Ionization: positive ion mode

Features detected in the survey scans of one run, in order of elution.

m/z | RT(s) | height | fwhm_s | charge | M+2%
283.848 | 1081 | 2.8e1 | 9 | - | -
567.631 | 1081 | 2.5e1 | 5 | - | -
298.867 | 1082 | 1.0e2 | 6 | - | -
116.968 | 1082 | 2.6e1 | 5 | - | -
247.862 | 1082 | 6.3e1 | 8 | - | -
297.869 | 1082 | 5.8e1 | 6 | - | -
485.713 | 1082 | 5.8e1 | 3 | - | -
474.686 | 1083 | 4.9e1 | 6 | - | -
482.696 | 1083 | 4.5e1 | 7 | - | -
518.664 | 1083 | 3.8e1 | 7 | - | -
501.676 | 1083 | 3.3e1 | 7 | - | -
158.002 | 1083 | 3.2e1 | 8 | - | -
576.616 | 1083 | 2.8e1 | 6 | - | -
512.669 | 1083 | 2.7e1 | 4 | - | -
201.001 | 1083 | 2.6e1 | 4 | - | -
720.520 | 1083 | 2.6e1 | 6 | - | -
402.742 | 1083 | 6.6e1 | 5 | - | -
476.674 | 1083 | 4.1e1 | 5 | - | -
704.542 | 1083 | 3.0e1 | 5 | - | -
747.515 | 1083 | 2.5e1 | 7 | - | -
746.491 | 1083 | 2.4e1 | 4 | - | -
655.563 | 1083 | 2.3e1 | 3 | - | -
650.564 | 1083 | 2.3e1 | 6 | - | -
668.554 | 1083 | 2.3e1 | 4 | - | -
253.852 | 1084 | 1.0e2 | 22 | - | -
147.934 | 1084 | 7.5e1 | 6 | - | -
131.976 | 1084 | 5.1e1 | 3 | - | -
339.814 | 1084 | 4.2e1 | 9 | - | -
381.829 | 1084 | 4.1e1 | 2 | - | -
498.688 | 1084 | 3.4e1 | 5 | - | -
537.657 | 1084 | 2.7e1 | 6 | - | -
337.806 | 1084 | 2.5e1 | 5 | - | -
826.444 | 1084 | 2.3e1 | 7 | - | -
244.866 | 1084 | 8.0e1 | 15 | - | -
274.856 | 1084 | 3.8e1 | 6 | - | -
270.864 | 1084 | 3.5e1 | 9 | - | -
591.631 | 1084 | 3.3e1 | 5 | - | -
573.623 | 1084 | 3.0e1 | 4 | - | -
738.503 | 1084 | 2.9e1 | 6 | - | -
110.976 | 1084 | 2.7e1 | 10 | - | -
297.071 | 1084 | 2.3e1 | 10 | - | -
149.932 | 1085 | 6.2e1 | 6 | - | -
546.650 | 1085 | 4.4e1 | 13 | - | -
453.770 | 1085 | 3.7e1 | 6 | - | -
341.813 | 1085 | 3.7e1 | 4 | - | -
742.535 | 1085 | 2.7e1 | 4 | - | -
155.972 | 1085 | 2.7e1 | 5 | - | -
174.952 | 1085 | 2.5e1 | 5 | - | -
716.523 | 1085 | 2.5e1 | 4 | - | -
701.528 | 1085 | 2.5e1 | 10 | - | -
638.566 | 1085 | 2.4e1 | 4 | - | -
703.526 | 1085 | 2.4e1 | 5 | - | -
298.864 | 1085 | 1.0e2 | 4 | - | -
255.849 | 1085 | 8.8e1 | 8 | - | -
480.689 | 1085 | 4.6e1 | 4 | - | -
397.743 | 1085 | 4.0e1 | 6 | - | -
400.743 | 1085 | 3.9e1 | 3 | - | -
600.614 | 1085 | 3.4e1 | 7 | - | -
739.521 | 1085 | 2.8e1 | 4 | - | -
658.568 | 1085 | 2.7e1 | 6 | - | -
147.937 | 1086 | 8.2e1 | 4 | - | -
403.745 | 1086 | 7.2e1 | 7 | - | -
405.749 | 1086 | 7.0e1 | 9 | - | -
149.935 | 1086 | 6.6e1 | 7 | - | -
407.749 | 1086 | 5.1e1 | 12 | - | -
542.655 | 1086 | 4.6e1 | 4 | - | -
547.644 | 1086 | 4.6e1 | 11 | - | -
398.744 | 1086 | 4.5e1 | 7 | - | -
343.804 | 1086 | 3.7e1 | 6 | - | -
660.555 | 1086 | 3.4e1 | 6 | - | -
514.676 | 1086 | 3.0e1 | 6 | - | -
783.493 | 1086 | 2.9e1 | 6 | - | -
653.564 | 1086 | 2.9e1 | 3 | - | -
622.595 | 1086 | 2.9e1 | 6 | - | -
670.555 | 1086 | 2.9e1 | 6 | - | -
737.508 | 1086 | 2.7e1 | 3 | - | -
414.748 | 1086 | 2.6e1 | 4 | - | -
381.835 | 1086 | 7.1e1 | 4 | - | -
439.757 | 1086 | 5.8e1 | 6 | - | -
440.751 | 1086 | 3.9e1 | 4 | - | -
684.550 | 1086 | 3.3e1 | 3 | - | -
520.670 | 1086 | 3.2e1 | 4 | - | -
602.613 | 1086 | 3.0e1 | 3 | - | -
693.532 | 1086 | 2.9e1 | 5 | - | -
340.806 | 1086 | 2.7e1 | 6 | - | -
815.457 | 1086 | 2.6e1 | 7 | - | -
544.644 | 1087 | 4.7e1 | 8 | - | -
491.720 | 1087 | 4.6e1 | 5 | - | -
480.679 | 1087 | 3.9e1 | 9 | - | -
332.847 | 1087 | 3.5e1 | 5 | - | -
550.637 | 1087 | 3.5e1 | 4 | - | -
646.566 | 1087 | 3.1e1 | 4 | - | -
608.607 | 1087 | 3.1e1 | 9 | - | -
807.454 | 1087 | 2.7e1 | 6 | - | -
839.423 | 1087 | 2.7e1 | 5 | - | -
663.557 | 1087 | 2.6e1 | 4 | - | -
155.001 | 1087 | 4.4e1 | 10 | - | -
409.751 | 1087 | 3.7e1 | 8 | - | -
513.672 | 1087 | 3.0e1 | 6 | - | -
677.560 | 1087 | 2.6e1 | 4 | - | -
384.832 | 1088 | 9.6e1 | 5 | - | -
682.550 | 1088 | 2.8e1 | 6 | - | -
640.568 | 1088 | 2.7e1 | 4 | - | -
436.755 | 1088 | 2.5e1 | 4 | - | -
250.853 | 1088 | 2.4e1 | 2 | - | -
696.525 | 1088 | 2.4e1 | 3 | - | -
298.861 | 1088 | 9.5e1 | 10 | - | -
401.745 | 1088 | 6.6e1 | 4 | - | -
488.741 | 1088 | 5.6e1 | 8 | - | -
131.974 | 1088 | 4.6e1 | 14 | - | -
605.612 | 1088 | 3.1e1 | 4 | - | -
147.933 | 1089 | 6.7e1 | 9 | - | -
399.746 | 1089 | 6.1e1 | 15 | - | -
485.735 | 1089 | 4.6e1 | 4 | - | -
133.975 | 1089 | 2.9e1 | 7 | - | -
723.524 | 1089 | 2.6e1 | 4 | - | -
692.539 | 1089 | 2.4e1 | 5 | - | -
403.739 | 1089 | 8.4e1 | 5 | - | -
142.992 | 1089 | 3.8e1 | 7 | - | -
474.682 | 1089 | 3.0e1 | 3 | - | -
705.535 | 1089 | 2.9e1 | 4 | - | -
551.654 | 1089 | 2.6e1 | 5 | - | -
145.925 | 1090 | 4.0e1 | 9 | - | -
276.897 | 1090 | 2.7e1 | 6 | - | -
178.989 | 1090 | 3.9e1 | 16 | - | -
337.811 | 1090 | 3.1e1 | 4 | - | -
661.571 | 1090 | 2.7e1 | 2 | - | -
291.868 | 1090 | 2.6e1 | 3 | - | -
404.741 | 1091 | 5.3e1 | 4 | - | -
288.879 | 1091 | 4.3e1 | 4 | - | -
486.731 | 1091 | 4.0e1 | 7 | - | -
713.521 | 1091 | 2.8e1 | 4 | - | -
195.993 | 1091 | 2.5e1 | 12 | - | -
294.872 | 1091 | 5.0e1 | 5 | - | -
296.870 | 1091 | 3.9e1 | 9 | - | -
573.632 | 1091 | 3.2e1 | 3 | - | -
502.684 | 1091 | 3.0e1 | 7 | - | -
261.858 | 1092 | 9.2e1 | 3 | - | -
642.584 | 1092 | 3.1e1 | 5 | - | -
540.655 | 1092 | 3.0e1 | 3 | - | -
297.870 | 1092 | 5.5e1 | 14 | - | -
441.759 | 1092 | 4.7e1 | 4 | - | -
345.805 | 1092 | 4.0e1 | 2 | - | -
663.572 | 1092 | 3.0e1 | 5 | - | -
644.565 | 1092 | 2.4e1 | 5 | - | -
149.932 | 1093 | 5.7e1 | 13 | - | -
397.739 | 1093 | 3.7e1 | 6 | - | -
548.637 | 1093 | 3.6e1 | 3 | - | -
117.934 | 1093 | 3.4e1 | 25 | - | -
149.024 | 1093 | 2.6e1 | 31 | - | -
431.752 | 1093 | 2.3e1 | 5 | - | -
616.612 | 1093 | 2.3e1 | 6 | - | -
281.849 | 1093 | 2.8e1 | 6 | - | -
284.848 | 1093 | 2.7e1 | 5 | - | -
400.740 | 1094 | 3.6e1 | 4 | - | -
157.998 | 1094 | 2.7e1 | 11 | - | -
476.675 | 1094 | 2.3e1 | 4 | - | -
344.802 | 1094 | 3.9e1 | 2 | - | -
605.635 | 1094 | 3.8e1 | 5 | - | -
487.734 | 1095 | 6.1e1 | 8 | - | -
544.652 | 1095 | 3.5e1 | 4 | - | -
547.646 | 1095 | 2.7e1 | 6 | - | -
116.956 | 1095 | 2.6e1 | 3 | - | -
542.647 | 1095 | 2.4e1 | 8 | - | -
177.051 | 1095 | 3.0e1 | 6 | - | -
341.812 | 1096 | 5.3e1 | 8 | - | -
345.805 | 1096 | 4.1e1 | 2 | - | -
546.656 | 1096 | 3.8e1 | 10 | - | -
343.895 | 1096 | 3.3e1 | 4 | - | -
347.900 | 1096 | 3.1e1 | 8 | - | -
550.647 | 1096 | 3.0e1 | 3 | - | -
332.836 | 1096 | 2.9e1 | 6 | - | -
255.849 | 1096 | 5.1e1 | 4 | - | -
248.862 | 1096 | 4.2e1 | 9 | - | -
599.617 | 1096 | 2.8e1 | 4 | - | -
385.835 | 1097 | 9.0e1 | 24 | - | -
485.736 | 1097 | 5.7e1 | 16 | - | -
363.791 | 1097 | 3.4e1 | 10 | - | -
133.974 | 1097 | 3.0e1 | 11 | - | -
347.812 | 1097 | 2.5e1 | 9 | - | -
405.745 | 1097 | 5.7e1 | 7 | - | -
145.928 | 1097 | 4.5e1 | 8 | - | -
289.886 | 1097 | 4.5e1 | 8 | - | -
445.750 | 1097 | 3.5e1 | 6 | - | -
172.957 | 1097 | 3.2e1 | 6 | - | -
155.969 | 1097 | 2.8e1 | 22 | - | -
381.834 | 1098 | 7.8e1 | 9 | - | -
377.836 | 1098 | 6.0e1 | 18 | - | -
297.082 | 1098 | 3.8e1 | 13 | - | -
277.850 | 1098 | 3.1e1 | 5 | - | -
480.688 | 1098 | 2.9e1 | 4 | - | -
409.750 | 1098 | 2.7e1 | 7 | - | -
388.838 | 1098 | 6.5e1 | 27 | - | -
491.740 | 1098 | 5.9e1 | 13 | - | -
405.747 | 1098 | 5.6e1 | 13 | - | -
518.672 | 1098 | 2.8e1 | 4 | - | -
291.879 | 1098 | 2.5e1 | 6 | - | -
408.778 | 1099 | 4.2e1 | 6 | - | -
118.945 | 1099 | 3.6e1 | 8 | - | -
547.638 | 1099 | 3.6e1 | 4 | - | -
